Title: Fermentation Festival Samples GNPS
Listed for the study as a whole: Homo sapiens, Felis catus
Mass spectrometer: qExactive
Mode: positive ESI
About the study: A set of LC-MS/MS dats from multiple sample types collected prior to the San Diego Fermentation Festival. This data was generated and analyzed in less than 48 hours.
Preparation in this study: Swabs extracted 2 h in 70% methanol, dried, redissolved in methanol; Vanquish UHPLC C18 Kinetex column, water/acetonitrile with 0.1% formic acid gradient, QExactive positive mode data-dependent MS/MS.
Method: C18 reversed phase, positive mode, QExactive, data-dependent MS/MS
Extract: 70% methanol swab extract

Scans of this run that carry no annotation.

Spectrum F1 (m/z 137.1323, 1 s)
109.0650:72 109.1014:26 119.0494:17 119.0857:5 137.1323:100

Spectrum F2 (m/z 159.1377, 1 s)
103.0755:46 117.0908:6 123.1168:9 159.1375:100

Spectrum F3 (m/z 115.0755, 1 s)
115.0390:4 115.0499:11 115.0755:100 115.0947:45

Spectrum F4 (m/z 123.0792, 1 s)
105.0337:57 108.0573:10 121.1010:5 123.0802:100

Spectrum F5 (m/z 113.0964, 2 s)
100.6533:4 102.5686:4 113.0963:100

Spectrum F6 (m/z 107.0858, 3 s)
105.0450:7 105.0701:46 107.0858:100

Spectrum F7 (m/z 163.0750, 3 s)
105.0338:60 105.0703:6 107.0855:21 117.0699:21 121.0649:22 121.1012:11 123.0803:5 135.0441:6 135.0804:18 135.1166:11 145.0646:38 145.1015:4 147.0800:11 163.0751:100

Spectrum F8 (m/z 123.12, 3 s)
105.0338:27 108.0574:2 121.1016:3 123.1169:100

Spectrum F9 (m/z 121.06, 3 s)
103.0547:38 105.0450:8 105.0701:100 119.0855:18

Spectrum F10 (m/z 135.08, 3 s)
105.0700:11 107.0493:15 107.0858:100 109.0648:4 117.0703:4 119.0855:8 135.0803:25

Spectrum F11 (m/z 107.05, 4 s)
105.0451:13 105.0702:70 107.0494:100

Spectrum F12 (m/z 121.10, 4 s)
103.0546:24 105.0449:5 105.0701:62 119.0858:13 121.1013:100

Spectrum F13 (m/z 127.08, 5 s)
107.0859:2 109.0285:7 109.0650:27 109.1014:100

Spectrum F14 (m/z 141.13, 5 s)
123.0441:5 123.0802:43 123.1168:100 141.1275:47

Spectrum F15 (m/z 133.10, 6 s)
103.0544:5 105.0702:100 115.0541:5 131.0853:3 133.1011:80

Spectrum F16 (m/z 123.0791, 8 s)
105.0337:50 108.0572:8 123.0799:100

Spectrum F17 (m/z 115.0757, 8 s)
103.8956:4 115.0755:100

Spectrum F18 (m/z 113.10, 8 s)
113.0234:15 113.0352:3 113.0598:100 113.0963:78

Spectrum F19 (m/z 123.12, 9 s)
105.0338:30 105.0702:3 108.0573:3 121.1014:2 123.1169:100

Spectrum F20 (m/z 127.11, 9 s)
109.0285:3 109.0652:30 109.1014:100 127.1117:34

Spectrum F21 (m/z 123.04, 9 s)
105.0338:100 108.0573:18

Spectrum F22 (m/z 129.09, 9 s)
101.0601:24 111.0442:6 111.0806:100 111.1169:5 129.0909:60

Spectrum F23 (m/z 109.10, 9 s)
107.0495:3 107.0856:2 109.1014:100

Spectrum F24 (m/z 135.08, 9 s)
105.0702:10 107.0494:16 107.0858:100 109.0649:5 117.0699:4 119.0856:11 135.0804:28

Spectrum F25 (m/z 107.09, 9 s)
103.1348:2 105.0451:17 105.0701:100

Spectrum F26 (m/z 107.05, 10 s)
105.0449:10 105.0702:64 107.0494:100

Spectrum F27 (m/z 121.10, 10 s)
103.0541:15 105.0445:3 105.0702:49 119.0855:5 121.1013:100

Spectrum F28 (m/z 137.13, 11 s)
109.0650:67 109.1013:21 119.0491:15 119.0858:5 137.1323:100

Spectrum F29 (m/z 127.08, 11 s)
109.0286:7 109.0651:26 109.1013:100

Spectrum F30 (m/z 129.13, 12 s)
101.0599:27 111.0445:18 111.0806:100 111.1172:17
